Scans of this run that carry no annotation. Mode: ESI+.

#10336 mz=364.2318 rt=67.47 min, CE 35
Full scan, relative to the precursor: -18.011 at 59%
Mass,Intensity
115.1165,7
154.9119,8
156.9567,7
208.0396,12
209.0472,8
242.7819,10
318.1514,18
329.2292,15
332.9604,7
346.2919,100

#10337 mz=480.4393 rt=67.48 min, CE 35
Mass,Intensity
183.0512,17
195.0487,16
380.9804,16
406.3715,15
416.9730,14
434.3713,23
435.4577,26
438.7245,14
462.2376,100
463.1263,89

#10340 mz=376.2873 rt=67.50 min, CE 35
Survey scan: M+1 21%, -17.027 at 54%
Mass,Intensity
127.0003,28
149.1809,26
159.0867,19
230.1003,17
327.2548,17
333.3331,19
334.7412,25
349.2337,30
358.0930,100
359.0698,67

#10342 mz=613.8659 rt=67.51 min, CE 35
Mass,Intensity
355.2508,51
357.0328,100
369.3680,68
405.2224,52
424.3374,62
425.1653,51
445.1306,52
483.6661,79
584.3799,57
596.3792,67

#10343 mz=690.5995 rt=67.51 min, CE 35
Mass,Intensity
479.6609,62
539.6135,43
571.0634,66
603.3022,36
608.6865,39
626.0849,46
648.0823,43
672.0220,100
673.1967,48
676.6077,29

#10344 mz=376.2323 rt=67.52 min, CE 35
Mass,Intensity
263.2465,26
285.9478,24
301.2511,17
302.1704,16
334.1907,34
340.1330,30
341.0426,51
345.3616,22
358.1657,92
358.9875,100

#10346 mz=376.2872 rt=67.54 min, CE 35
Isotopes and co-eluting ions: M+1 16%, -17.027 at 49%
Mass,Intensity
123.1321,6
139.0883,6
201.1833,7
249.2971,16
327.4011,8
330.2344,12
331.0405,7
345.1553,18
358.2714,100
359.0766,43

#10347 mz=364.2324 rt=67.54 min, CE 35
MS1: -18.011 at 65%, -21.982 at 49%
Mass,Intensity
161.2061,15
163.1834,13
236.0576,19
275.9287,14
304.2241,16
320.3603,13
328.2598,21
346.2388,100
347.0077,24
355.6557,16

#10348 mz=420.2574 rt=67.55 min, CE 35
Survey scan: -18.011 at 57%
Mass,Intensity
123.0860,6
155.0059,8
213.1652,8
357.2771,6
363.2991,6
379.0286,21
385.0585,18
401.3911,11
402.4588,100
403.3587,28

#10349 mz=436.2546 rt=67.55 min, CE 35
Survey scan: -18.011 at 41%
Mass,Intensity
183.1181,11
248.2794,10
269.3355,10
337.3158,12
381.2432,15
391.1576,15
400.0011,19
401.2495,26
418.3089,100
419.3792,36

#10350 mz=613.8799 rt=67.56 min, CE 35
Mass,Intensity
306.0729,48
308.9399,64
314.1536,66
421.2610,43
483.3330,57
494.1877,61
533.8730,59
554.2600,100
567.9748,63
596.5046,60

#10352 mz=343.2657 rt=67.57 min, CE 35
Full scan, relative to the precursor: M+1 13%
Mass,Intensity
307.3600,3
325.2200,100

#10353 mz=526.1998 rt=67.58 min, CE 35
Mass,Intensity
296.1621,42
425.2675,59
440.5065,42
466.2422,96
466.9408,46
480.0515,45
490.4955,62
507.8476,100
508.5605,46
509.2870,62

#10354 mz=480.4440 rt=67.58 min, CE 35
Mass,Intensity
321.1740,24
379.2811,25
420.2610,24
423.3220,23
427.1660,30
444.2779,54
445.1193,51
449.1030,36
462.3099,100
463.1554,26

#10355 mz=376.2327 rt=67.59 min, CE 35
Mass,Intensity
152.9775,33
293.3345,19
330.3867,36
340.2089,27
341.2913,81
349.2812,30
352.3734,19
358.1597,100
358.9237,93
359.8828,24

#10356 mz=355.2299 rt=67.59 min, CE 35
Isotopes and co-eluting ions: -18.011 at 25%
Mass,Intensity
181.0977,2
223.0787,3
267.2356,8
281.0514,3
309.2002,2
313.7333,20
319.3521,3
337.2148,100
338.3994,3

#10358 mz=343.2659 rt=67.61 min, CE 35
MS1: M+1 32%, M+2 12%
Mass,Intensity
307.1800,3
325.2260,100

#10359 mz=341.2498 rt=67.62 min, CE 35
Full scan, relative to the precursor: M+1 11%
Mass,Intensity
109.0531,3
121.0723,3
135.1411,4
160.9679,2
209.0156,2
299.3594,2
305.3255,3
323.2202,100
341.2478,2

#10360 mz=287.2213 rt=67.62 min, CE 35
Mass,Intensity
175.0527,33
177.0174,23
186.9376,28
223.0570,32
224.9965,80
227.2080,21
245.2248,19
251.1031,24
255.2739,80
269.1413,100

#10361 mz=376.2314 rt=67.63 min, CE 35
Mass,Intensity
232.1013,19
302.1175,15
326.7088,26
334.9640,29
338.7001,24
340.3227,54
341.1134,58
357.7237,31
358.4095,100
359.2307,77

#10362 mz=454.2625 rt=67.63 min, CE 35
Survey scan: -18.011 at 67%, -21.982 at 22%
Mass,Intensity
288.3585,13
364.8362,8
383.3659,10
402.9634,12
408.3132,15
418.6701,10
420.3531,13
423.2346,9
436.2707,100
437.2383,16

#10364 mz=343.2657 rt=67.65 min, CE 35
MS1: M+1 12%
Mass,Intensity
307.2986,3
325.3036,100

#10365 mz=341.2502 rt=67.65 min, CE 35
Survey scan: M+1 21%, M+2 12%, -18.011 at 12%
Mass,Intensity
121.0509,3
135.1138,5
146.9683,2
245.1329,3
247.2407,3
305.3590,2
323.1840,100

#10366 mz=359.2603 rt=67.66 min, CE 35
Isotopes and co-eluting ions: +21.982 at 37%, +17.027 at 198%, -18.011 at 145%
Mass,Intensity
151.0293,5
155.0637,4
251.3009,13
265.3021,4
269.1758,6
271.1217,4
272.9680,3
313.2843,5
324.3424,7
341.2202,100

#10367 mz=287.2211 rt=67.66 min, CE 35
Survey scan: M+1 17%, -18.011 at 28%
Mass,Intensity
124.9797,15
149.1140,18
161.0044,13
175.0287,49
181.1134,12
223.0104,20
225.0584,43
231.0707,14
255.2870,33
269.1112,100

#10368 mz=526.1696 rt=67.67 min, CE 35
Mass,Intensity
221.0277,100
352.4350,43
388.3560,90
393.4029,46
408.4503,51
437.4002,83
438.1712,60
491.0795,42
507.3823,50
508.2709,83

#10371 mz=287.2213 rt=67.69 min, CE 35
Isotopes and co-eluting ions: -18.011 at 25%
Mass,Intensity
124.9838,20
174.8723,36
187.0081,37
223.0203,24
225.0257,92
229.1337,18
255.2109,100
256.2179,26
268.9478,90
269.7796,26

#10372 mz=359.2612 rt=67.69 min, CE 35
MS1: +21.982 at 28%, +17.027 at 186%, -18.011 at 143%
Mass,Intensity
270.9992,6
301.1284,2
313.1094,7
317.3036,4
323.2220,21
341.2058,100
342.0479,9

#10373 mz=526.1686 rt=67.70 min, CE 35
Mass,Intensity
349.2379,40
368.2618,55
394.2353,100
452.4771,37
468.1608,34
468.8040,38
480.4313,60
490.1721,57
508.0164,67
509.1037,82

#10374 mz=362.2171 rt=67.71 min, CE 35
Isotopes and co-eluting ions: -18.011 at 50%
Mass,Intensity
104.9191,13
153.1737,26
234.2333,18
255.0518,15
282.9935,23
285.1507,28
312.3374,71
327.0756,14
343.3175,17
344.3772,100

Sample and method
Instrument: LTQ-FT (Thermo Fisher Scientific)
Sample: blank or medium control
Data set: LC-MS analysis of parsley
Accession: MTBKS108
